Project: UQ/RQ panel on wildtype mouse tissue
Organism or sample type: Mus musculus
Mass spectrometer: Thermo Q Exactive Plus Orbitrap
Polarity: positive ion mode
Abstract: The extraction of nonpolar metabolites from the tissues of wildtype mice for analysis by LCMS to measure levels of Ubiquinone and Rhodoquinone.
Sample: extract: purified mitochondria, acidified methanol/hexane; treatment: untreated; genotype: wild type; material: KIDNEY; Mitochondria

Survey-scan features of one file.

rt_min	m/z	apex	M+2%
6.77	913.816	4.1e4	-
6.78	912.810	6.6e4	-
6.78	917.746	4.8e4	-
6.81	881.703	1.2e5	31
6.81	907.714	1.1e5	-
6.81	862.797	6.2e4	-
6.84	834.758	1.2e5	25
6.84	839.713	9.6e4	-
6.86	610.626	5.5e4	-
6.93	955.773	1.1e5	31
6.93	971.746	6.5e4	49
6.96	742.618	7.2e4	-
6.96	963.717	7.1e4	69
6.97	947.743	5.6e4	-
7.00	926.818	1.5e5	-
7.00	931.770	1.2e5	23
7.01	603.530	1.1e5	-
7.01	602.519	8.0e4	-
7.01	948.738	3.9e4	-
7.04	628.603	8.9e4	-
7.04	898.740	5.3e4	-
7.06	632.636	1.5e5	11
7.06	612.542	4.0e4	-
7.10	937.701	5.9e4	-
7.10	794.638	4.2e4	-
7.11	811.695	1.4e5	8
7.12	823.761	7.8e4	-
7.13	938.698	3.9e4	-
7.15	822.758	1.3e5	-
7.16	827.712	1.2e5	15
7.16	843.688	8.0e4	29
7.16	686.396	5.6e4	-
7.17	911.685	5.7e4	-
7.20	907.778	4.8e4	-
7.22	667.618	4.3e4	-
7.23	738.500	4.3e4	-
7.26	646.613	4.3e4	-
7.27	641.592	1.5e5	-
7.27	609.611	4.0e4	-
7.28	694.634	6.5e4	-
7.28	608.615	6.2e4	-
7.28	636.599	5.8e4	-
7.28	952.844	4.7e4	-
7.30	610.575	1.6e5	-
7.30	654.607	7.1e4	-
7.30	738.505	4.0e4	-
7.31	810.587	6.5e4	-
7.35	914.821	1.0e5	-
7.35	936.738	4.1e4	-
7.37	919.766	7.9e4	-
7.38	935.737	5.4e4	-
7.38	911.719	5.0e4	-
7.41	682.635	7.0e4	-
7.43	890.813	6.8e4	-
7.43	869.722	5.3e4	-
7.47	863.789	1.1e5	-
7.47	836.770	6.7e4	16
7.48	883.715	1.1e5	40
7.48	841.719	6.2e4	-
7.48	796.525	4.9e4	-
7.49	794.509	4.9e4	-
7.50	879.620	4.4e4	-
7.50	686.390	4.1e4	-
7.52	804.566	4.6e4	-
7.54	600.471	5.2e4	-
7.54	880.610	4.9e4	-
7.54	738.510	3.9e4	-
7.55	664.625	6.5e4	-
7.55	893.704	4.5e4	-
7.58	966.731	4.4e4	-
7.62	965.728	6.2e4	-
7.63	612.608	6.1e4	-
7.64	910.791	4.7e4	-
7.65	949.764	1.1e5	28
7.69	603.531	1.4e5	-
7.73	879.807	5.2e4	-
7.84	686.392	5.0e4	-
7.87	939.709	4.3e4	-
7.93	648.630	8.5e4	-
7.93	640.608	4.8e4	-
7.93	652.631	3.9e4	-
8.03	610.631	6.5e4	-
8.03	880.631	6.1e4	-
8.03	738.502	4.0e4	-
8.05	697.654	1.6e5	-
8.06	610.615	5.5e4	-
8.06	698.659	4.3e4	-
8.06	667.643	8.9e4	-
8.06	879.634	7.8e4	-
8.07	638.617	5.1e4	-
8.07	773.429	4.2e4	-
8.08	895.735	6.1e4	-
8.08	921.766	5.5e4	-
8.08	610.617	5.9e4	-
8.12	817.451	5.0e4	-
8.13	937.757	5.5e4	-
8.13	738.504	4.0e4	-
8.15	610.632	6.6e4	-
8.16	921.772	6.3e4	-
8.16	890.818	1.3e5	-
8.16	916.837	9.5e4	-
8.16	896.770	6.8e4	-
8.16	922.788	4.8e4	-
8.18	921.785	6.7e4	-
8.18	804.567	5.0e4	-
8.19	921.776	6.6e4	-
8.19	895.764	1.0e5	-
8.20	912.747	5.0e4	-
8.21	911.743	8.5e4	-
8.22	610.632	6.0e4	-
8.22	814.546	3.9e4	-
8.22	817.451	4.2e4	-
8.24	917.851	4.2e4	-
8.24	796.526	4.2e4	-
8.25	615.582	7.0e4	-
8.25	788.496	4.7e4	-
8.26	921.748	6.1e4	-
8.26	819.605	4.0e4	-
8.27	686.401	4.2e4	-
8.27	864.801	6.7e4	-
8.27	869.752	5.5e4	-
8.27	885.731	4.3e4	-
8.28	804.565	4.8e4	-
8.28	865.808	4.0e4	-
8.29	809.612	4.8e4	-
8.30	610.616	6.4e4	-
8.30	814.551	4.1e4	-
8.31	895.740	7.7e4	-
8.31	681.486	9.5e4	-
8.33	804.574	4.9e4	-
8.35	896.730	4.3e4	-
8.36	895.717	7.0e4	-
8.38	817.451	4.6e4	-
8.38	922.728	3.9e4	-
8.39	610.632	6.6e4	-
8.41	817.451	4.4e4	-
8.42	921.726	5.3e4	-
8.43	814.546	4.6e4	-
8.44	814.565	4.6e4	-
8.47	610.616	5.4e4	-
8.47	814.545	4.4e4	-
8.49	610.632	5.8e4	-
8.50	642.512	4.0e4	-
8.52	930.851	1.6e5	-
8.53	610.615	5.8e4	-
8.53	817.450	4.3e4	-
8.54	650.645	4.3e4	-
8.54	951.782	1.4e5	32
8.55	937.826	3.9e4	-
8.56	936.812	9.9e4	-
8.56	932.864	6.2e4	-
8.56	804.579	4.3e4	-
8.58	935.806	1.4e5	-
8.59	814.545	4.1e4	-
8.60	817.451	4.0e4	-
8.61	808.613	8.3e4	-
8.64	967.754	4.6e4	-
8.66	927.769	9.0e4	12
8.66	911.805	7.9e4	-
8.66	817.450	4.5e4	-
8.76	893.696	4.8e4	-
8.77	796.528	4.7e4	-
8.77	885.795	4.1e4	-
8.78	730.424	4.8e4	-
8.78	817.448	4.7e4	-
8.78	679.485	4.2e4	-
8.80	884.783	1.1e5	-
8.81	901.753	6.7e4	-
8.81	879.820	1.1e5	-
8.82	738.506	4.1e4	-
8.85	817.448	4.6e4	-
8.86	796.527	4.0e4	-
8.88	773.434	4.0e4	-
8.89	796.536	3.9e4	-
8.94	638.613	5.9e4	-
8.97	817.448	4.4e4	-
8.97	796.529	4.4e4	-
8.97	640.592	6.2e4	-
8.97	669.624	6.0e4	-
8.99	610.616	6.4e4	-
9.01	696.652	1.2e5	-
9.01	666.636	6.3e4	-
9.03	879.623	4.0e4	-
9.04	834.602	7.9e4	-
9.09	804.570	5.7e4	-
9.10	817.448	3.9e4	-
9.13	796.529	4.3e4	-
9.13	814.543	6.0e4	-
9.14	834.628	9.5e4	-
9.14	893.691	3.9e4	-
9.15	834.601	7.8e4	-
9.16	610.618	6.0e4	-
9.19	817.449	4.1e4	-
9.21	834.628	8.4e4	-
9.21	814.546	6.0e4	-
9.22	610.618	6.7e4	-
9.22	918.858	4.0e4	-
9.22	623.515	4.1e4	-
9.23	834.603	8.7e4	-
9.23	814.539	6.0e4	-
9.23	686.403	4.3e4	-
9.24	610.634	6.7e4	-
9.24	610.618	7.8e4	-
9.28	835.626	5.4e4	-
9.30	814.546	6.4e4	-
9.32	835.601	4.9e4	-
9.33	834.629	8.3e4	-
9.33	610.618	6.7e4	-
9.33	804.568	5.3e4	-
9.34	835.625	5.1e4	-
9.40	896.721	4.3e4	-
9.40	686.393	4.1e4	-
9.42	635.463	4.1e4	-
9.42	835.626	5.8e4	-
9.44	804.570	5.5e4	-
9.46	835.602	5.2e4	-
9.46	817.447	4.0e4	-
9.53	893.695	4.5e4	-
9.53	919.711	3.9e4	-
9.54	834.603	8.5e4	-
9.54	610.633	7.8e4	-
9.54	804.572	5.2e4	-
9.54	638.617	4.0e4	-
9.54	835.626	6.3e4	-
9.58	796.529	4.3e4	-
9.62	817.446	4.1e4	-
9.62	638.642	4.1e4	-
9.68	809.488	7.4e4	-
9.68	934.886	4.5e4	36
9.68	686.392	4.0e4	-
9.69	615.580	1.2e5	-
9.69	604.348	6.7e4	-
9.69	879.392	9.7e4	-
9.69	648.372	7.5e4	-
9.69	692.403	6.6e4	-
9.69	650.397	5.2e4	-
9.69	601.444	4.8e4	-
9.69	694.416	4.1e4	-
9.69	840.577	7.4e4	-
9.69	856.579	1.4e5	-
9.69	872.538	7.3e4	-
9.69	882.412	6.4e4	-
9.69	645.475	4.5e4	-
9.70	856.417	8.0e4	-
9.70	844.531	1.2e5	-
9.70	701.392	8.4e4	-
9.70	629.313	6.8e4	-
9.70	902.501	4.9e4	-
9.70	665.439	4.3e4	-
9.70	842.588	4.2e4	-
9.70	613.340	1.5e5	-
9.70	657.365	1.1e5	-
9.70	839.613	7.3e4	-
9.70	710.524	7.0e4	-
9.70	985.631	6.5e4	-
9.70	798.572	1.5e5	-
9.70	854.571	7.0e4	-
9.70	785.482	6.7e4	-
9.70	974.759	6.4e4	-
9.70	987.634	5.2e4	-
9.70	948.741	5.1e4	-
9.70	764.749	1.4e5	-
9.70	860.608	6.9e4	-
9.70	711.513	6.0e4	-
9.70	849.956	4.9e4	-
9.70	938.517	4.8e4	-
9.70	951.755	4.6e4	-
9.71	924.744	1.4e5	-
9.71	922.721	6.8e4	-
9.71	824.591	6.3e4	-
9.71	858.738	5.0e4	-
9.71	884.745	4.7e4	-
9.71	856.589	1.4e5	-
9.71	838.943	1.0e5	-
9.71	896.517	8.1e4	-
9.71	600.498	7.4e4	-
9.71	716.547	7.2e4	-
9.71	886.731	6.7e4	-
9.71	952.767	5.6e4	-
9.71	686.402	5.0e4	-
9.71	631.509	4.4e4	-
9.71	980.370	1.4e5	-
9.71	828.023	1.3e5	-
9.71	874.727	1.2e5	-
9.71	853.949	1.1e5	-
9.71	960.349	8.9e4	-
9.71	912.738	7.8e4	-
9.71	856.438	7.6e4	-
9.71	779.433	7.4e4	-
9.71	907.456	5.7e4	-
9.71	771.977	4.8e4	-
9.71	913.525	1.1e5	-
9.71	878.485	1.0e5	-
9.71	915.443	9.5e4	-
9.71	931.460	9.0e4	-
9.71	950.759	8.5e4	-
9.71	928.456	5.8e4	-
9.71	864.476	1.3e5	-
9.71	889.419	1.2e5	-
9.71	798.580	1.2e5	-
9.71	771.594	1.1e5	-
9.71	902.468	8.9e4	-
9.71	799.563	8.2e4	-
9.71	913.935	6.0e4	-
9.71	787.006	4.7e4	-
9.72	969.360	1.6e5	-
9.72	892.469	1.4e5	-
9.72	771.585	1.2e5	-
9.72	839.424	1.2e5	-
9.72	876.457	1.1e5	-
9.72	604.357	9.7e4	-
9.72	867.986	9.7e4	-
9.72	851.941	8.4e4	-
9.72	805.609	1.4e5	-
9.72	995.383	1.1e5	-
9.72	838.473	1.1e5	-
9.72	979.382	1.1e5	-
9.72	808.999	1.1e5	-
9.72	916.433	1.1e5	-
9.72	896.929	9.4e4	-
9.72	987.389	7.0e4	-
9.72	985.389	6.6e4	-
9.72	973.396	5.9e4	-
9.72	802.009	1.5e5	-
9.72	852.946	1.5e5	-
9.72	828.037	1.4e5	-
9.72	803.014	1.3e5	-
9.72	797.999	1.2e5	-
9.72	880.980	9.3e4	-
9.72	924.460	8.4e4	-
9.72	998.401	7.1e4	-
9.72	809.458	1.4e5	-
9.72	877.975	1.0e5	-
9.72	968.388	8.0e4	-
9.72	907.931	6.8e4	-
9.72	782.999	5.9e4	-
9.72	888.453	1.3e5	-
9.72	981.401	8.1e4	-
9.72	892.974	7.9e4	-
9.72	922.414	7.8e4	-
9.72	927.938	6.4e4	-
9.72	619.308	4.0e4	-
9.73	841.952	1.5e5	-
9.73	820.950	1.4e5	-
9.73	878.969	1.4e5	-
9.73	792.022	1.4e5	-
9.73	908.904	1.3e5	-
9.73	817.984	1.3e5	-
9.73	714.509	1.2e5	-
9.73	839.458	1.2e5	-
9.73	972.363	1.1e5	-
9.73	776.005	9.7e4	-
9.73	974.394	9.6e4	-
9.73	837.944	9.4e4	-
9.73	986.382	9.3e4	-
9.73	923.450	9.1e4	-
9.73	891.945	9.1e4	-
9.73	698.409	7.8e4	-
9.73	931.938	7.5e4	-
9.73	954.391	7.5e4	-
9.73	985.401	6.6e4	-
9.73	943.931	6.3e4	-
9.73	858.969	1.6e5	-
9.73	829.034	1.5e5	-
9.73	764.293	1.5e5	-
9.73	873.465	1.4e5	-
9.73	795.999	1.3e5	-
9.73	805.587	1.3e5	-
9.73	789.018	1.3e5	-
9.73	864.965	1.3e5	-
9.73	899.455	1.3e5	-
9.73	778.012	1.2e5	-
9.73	851.954	1.2e5	-
9.73	785.997	1.2e5	-
9.73	839.941	1.1e5	-
9.73	946.382	1.1e5	-
9.73	924.444	1.1e5	-
9.73	605.359	8.8e4	-
9.73	977.384	8.6e4	-
9.73	830.984	8.6e4	-
9.73	979.401	8.6e4	-
9.73	921.942	7.6e4	-
9.73	922.928	6.9e4	-
9.73	929.937	6.7e4	-
9.73	890.959	6.6e4	-
9.73	940.936	6.5e4	-
9.73	600.850	4.0e4	-
9.73	881.474	1.4e5	-
9.73	809.956	1.4e5	-
9.73	916.444	1.3e5	-
9.73	900.467	1.2e5	-
9.73	856.965	1.2e5	-
9.73	843.962	1.0e5	-
9.73	850.973	9.8e4	-
9.73	904.441	8.4e4	-
9.73	718.567	7.7e4	-
9.73	914.943	7.6e4	-
9.73	927.456	7.2e4	-
9.73	901.934	6.9e4	-
9.73	802.014	1.5e5	-
